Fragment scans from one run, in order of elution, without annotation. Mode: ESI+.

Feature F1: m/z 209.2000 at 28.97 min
strong (>30%): 148.9670 190.9796 166.9717
medium (5-30%): 139.1141
weak (<5%): 153.1203 99.9790

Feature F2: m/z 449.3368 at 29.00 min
strong (>30%): 389.2990 431.2919 381.0377 432.2840 391.2826 367.0393 285.0932
medium (5-30%): 299.0658 405.2682 440.8753 433.2918 393.1187 349.2697 373.3485 179.2010 277.3354 364.0214 413.1151

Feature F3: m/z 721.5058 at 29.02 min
strong (>30%): 703.8584 663.6323 636.2751 639.3868 653.2014 661.4775 637.2057
medium (5-30%): 662.6085 595.4988 397.4266 627.6325 704.6793 571.4255 603.3595 504.1013 675.7068 686.4836 685.3859

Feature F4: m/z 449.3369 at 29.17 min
strong (>30%): 431.3700 389.1390 391.2221 367.1117 285.0355 432.3975 380.9921 405.3461
medium (5-30%): 365.0806 413.2522 363.0146 361.3607 390.1566 375.3040 433.1954 363.9768 337.1916 407.1805

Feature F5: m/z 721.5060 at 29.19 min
strong (>30%): 703.6924 663.4265 636.0784 661.2626 639.0076 704.5083 702.7654 662.2390 595.5271 397.3376
medium (5-30%): 469.2253 479.0745 637.1747 640.0267 654.0754 606.5981 571.2428 617.6721

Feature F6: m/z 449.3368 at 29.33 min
strong (>30%): 431.2929 449.3426 389.2237 367.0534 391.3634 432.2053 285.0109 381.0410
medium (5-30%): 364.0976 390.4665 361.4080 392.1309 403.2725 298.9772 440.2341 365.0697 337.2081 407.3348

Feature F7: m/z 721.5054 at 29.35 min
strong (>30%): 639.2034 636.2389 661.5995 663.3029 637.2762 702.7374 703.6976 660.6694 647.6424
medium (5-30%): 397.3044 653.2759 704.6219 640.1754 623.7998 557.6521 243.1286 375.2496 571.2170

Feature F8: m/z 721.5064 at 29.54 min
strong (>30%): 636.4664 703.7458 663.4647 702.8391 653.1535 704.6460
medium (5-30%): 639.0044 654.0065 571.5110 661.4619 397.3129 445.2016 595.6411 621.6492 579.0914 635.4058 662.3524 469.2911

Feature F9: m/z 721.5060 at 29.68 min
strong (>30%): 704.0445 639.1326 661.3188 636.4481 663.4275 702.5121 397.2787 623.5936 678.7899 635.5814 653.2279 639.9062 661.9322
medium (5-30%): 637.3293 575.5112 595.4963 493.1523 647.5060

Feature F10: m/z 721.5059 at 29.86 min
strong (>30%): 636.4050 663.3184 703.6580 640.0002 639.0160 595.4315 660.7663
medium (5-30%): 635.4766 704.4489 397.2431 661.6609 654.2368 645.5782 653.0906 415.3682 553.6403 437.2903 615.1693

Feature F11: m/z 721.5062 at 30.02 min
strong (>30%): 703.5717 636.3864 702.7628 638.9138 661.7052 663.5028 397.1763
medium (5-30%): 704.6281 639.7955 595.3729 635.4644 637.2401 581.1714 623.4191 634.3691 678.1267 653.1697 437.2967

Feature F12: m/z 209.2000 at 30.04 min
strong (>30%): 149.0269 190.9898 166.9951
medium (5-30%): 139.1259 182.2190

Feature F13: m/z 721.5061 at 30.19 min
strong (>30%): 703.6516 636.4246 663.5880 639.2576 661.7115 653.2655 660.9788
medium (5-30%): 640.1351 702.5505 579.0765 637.3464 397.3806 678.5042 662.5900 551.3010 591.4690 570.8550 437.4263

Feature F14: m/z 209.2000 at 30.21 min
strong (>30%): 149.0324 190.9838 167.0129
medium (5-30%): 139.1497

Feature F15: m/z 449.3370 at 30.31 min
strong (>30%): 431.4079 367.0394 449.3419 391.3329 389.3760 284.9961 363.3802 380.9254
medium (5-30%): 432.2418 361.3489 413.3155 390.4580 407.2189 179.0520 364.3842 299.1524 335.1209 392.2615

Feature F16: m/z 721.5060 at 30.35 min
strong (>30%): 636.4897 704.5062 663.4275 703.6187 661.2621 397.3998 640.0743 637.3897 639.3447
medium (5-30%): 315.2236 653.4089 702.4877 461.4804 622.5836 647.2650 373.1566 577.4183 645.2729

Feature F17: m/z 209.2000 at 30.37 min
strong (>30%): 149.0144 191.0382 167.0925
medium (5-30%): 139.0953

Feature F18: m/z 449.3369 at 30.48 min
strong (>30%): 431.4490 389.3428 367.1653 449.3435 391.2670 381.0214 285.0923 363.0893
medium (5-30%): 309.1279 406.4456 375.2981 390.2388 432.3940 405.0718 367.9569 291.1350 371.2859 319.3344

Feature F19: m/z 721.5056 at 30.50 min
strong (>30%): 636.3441 663.4315 661.4170 703.6671 397.2506 639.1765 640.1317 469.2545 533.5133 581.2413 637.1058 595.3695
medium (5-30%): 664.3152 677.7526 702.5541 645.5925 623.5382 558.0743

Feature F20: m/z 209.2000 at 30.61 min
strong (>30%): 149.0009 190.9992 167.0298

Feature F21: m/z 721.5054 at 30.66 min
strong (>30%): 636.0060 703.7699 637.1526 639.1705 661.3711 702.7778 704.6950 663.2532 663.8554 646.1456 623.5943 653.0966
medium (5-30%): 570.9603 677.3940 603.3612 662.2319 653.8347 397.3356

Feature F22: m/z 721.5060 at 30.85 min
strong (>30%): 636.2800 661.4666 703.6614 702.7628 639.2312 397.3068 640.2001 663.0330 637.5629 493.5692 704.7137 677.4590 713.7725
medium (5-30%): 673.4380 633.6205 653.3730 660.6380 647.4349

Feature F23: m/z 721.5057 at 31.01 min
strong (>30%): 703.6188 636.4711 661.3280 639.2434 663.4490 702.5823 662.5350 635.7336 704.6547 653.1762
medium (5-30%): 623.3727 640.1235 637.2495 585.5450 647.5021 397.3414 493.3823 440.3651

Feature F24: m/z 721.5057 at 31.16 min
strong (>30%): 636.3376 661.2651 703.6354 663.4940 639.1496 397.3108 702.7932 704.5690 595.4984 637.2507 617.1671 662.4913
medium (5-30%): 664.5189 677.3885 582.2118 605.3098 531.5620 654.1195

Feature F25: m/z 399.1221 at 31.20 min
strong (>30%): 299.1409
medium (5-30%): 381.3354 199.0329 255.2616 317.0827 213.1324 341.3127 339.2605 267.1744 325.1986
weak (<5%): 273.1544 129.0311 269.1950 311.2976 380.3786 343.2112 313.3611 123.0705

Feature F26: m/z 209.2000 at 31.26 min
strong (>30%): 148.9421 191.0067 167.0176
medium (5-30%): 139.1167

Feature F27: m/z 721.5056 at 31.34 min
strong (>30%): 703.3060 636.3425 704.4659 639.4580 663.5951 647.5132
medium (5-30%): 637.2896 661.6454 595.2997 653.3076 677.5751 623.6626 660.6400 397.3159 393.3513 547.6804 526.1863 662.6041

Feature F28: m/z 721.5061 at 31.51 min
strong (>30%): 636.0348 663.5540 703.6982 636.9886 639.1400 704.7386 702.7117 660.7723 661.7425 639.9365 677.5947 591.4246 595.4771
medium (5-30%): 397.4604 653.2411 675.5469 589.8586 575.6972

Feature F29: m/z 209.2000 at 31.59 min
strong (>30%): 149.0543 191.0423 167.0387
medium (5-30%): 139.1471
weak (<5%): 168.0597

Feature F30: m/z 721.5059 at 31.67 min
strong (>30%): 636.4015 663.6589 703.7943 639.7646 661.4341 637.3342 397.3828 653.3470 702.7665 654.1791 662.2865 638.8513 605.5085
medium (5-30%): 647.5924 558.2455 415.3806 595.3402 623.8266

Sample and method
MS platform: LTQ Velos ETD
Study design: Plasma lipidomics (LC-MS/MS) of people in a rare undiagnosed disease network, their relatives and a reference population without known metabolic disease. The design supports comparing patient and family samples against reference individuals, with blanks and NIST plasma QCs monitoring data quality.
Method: LC-MS/MS lipidomics positive mode
Run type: blank
Study: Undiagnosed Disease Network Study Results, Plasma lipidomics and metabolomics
